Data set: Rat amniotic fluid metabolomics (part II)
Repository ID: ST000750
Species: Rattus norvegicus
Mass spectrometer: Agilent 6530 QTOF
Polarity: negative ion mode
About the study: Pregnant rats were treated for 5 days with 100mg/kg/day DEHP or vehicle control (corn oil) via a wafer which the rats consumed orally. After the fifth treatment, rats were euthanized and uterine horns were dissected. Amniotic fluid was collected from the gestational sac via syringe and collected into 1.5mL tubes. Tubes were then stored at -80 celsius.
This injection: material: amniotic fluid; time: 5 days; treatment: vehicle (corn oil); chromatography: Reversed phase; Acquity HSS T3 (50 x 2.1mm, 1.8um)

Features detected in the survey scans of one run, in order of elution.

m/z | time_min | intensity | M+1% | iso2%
378.918 | 23.49 | 2.2e3 | - | -
361.311 | 23.49 | 1.4e3 | - | -
184.899 | 23.50 | 1.2e3 | - | -
218.958 | 23.51 | 1.1e3 | - | -
215.869 | 23.51 | 1.1e3 | - | -
278.907 | 23.51 | 1.0e3 | - | -
304.913 | 23.52 | 2.6e3 | - | -
397.329 | 23.52 | 8.9e2 | - | -
761.545 | 23.53 | 1.7e3 | 57 | -
612.832 | 23.53 | 9.4e2 | - | -
284.878 | 23.53 | 8.9e2 | - | -
346.904 | 23.54 | 1.0e3 | - | -
446.904 | 23.55 | 1.1e3 | - | -
284.929 | 23.57 | 1.1e3 | - | -
194.924 | 23.58 | 1.5e3 | - | -
508.875 | 23.59 | 1.6e3 | - | -
787.523 | 23.60 | 9.1e2 | - | -
709.505 | 23.61 | 1.1e3 | - | -
570.845 | 23.63 | 9.6e2 | - | -
278.903 | 23.63 | 9.9e2 | - | -
400.335 | 23.63 | 8.8e2 | - | -
293.180 | 23.64 | 9.5e2 | - | -
372.901 | 23.65 | 1.8e3 | - | -
362.944 | 23.65 | 1.0e3 | - | -
368.889 | 23.65 | 1.0e3 | - | -
722.500 | 23.67 | 2.5e3 | 45 | -
482.876 | 23.67 | 1.1e3 | - | -
232.918 | 23.69 | 1.1e3 | - | -
194.926 | 23.69 | 9.2e2 | - | -
735.519 | 23.70 | 2.5e3 | - | -
906.620 | 23.70 | 1.7e3 | 63 | -
148.934 | 23.70 | 1.3e3 | - | -
233.861 | 23.70 | 1.2e3 | - | -
813.537 | 23.71 | 1.8e3 | 52 | -
896.590 | 23.71 | 1.5e3 | 64 | 48
737.523 | 23.71 | 1.0e3 | 62 | -
269.838 | 23.72 | 9.4e2 | - | -
284.932 | 23.73 | 9.0e2 | - | -
284.928 | 23.73 | 9.8e2 | - | -
175.958 | 23.73 | 9.2e2 | - | -
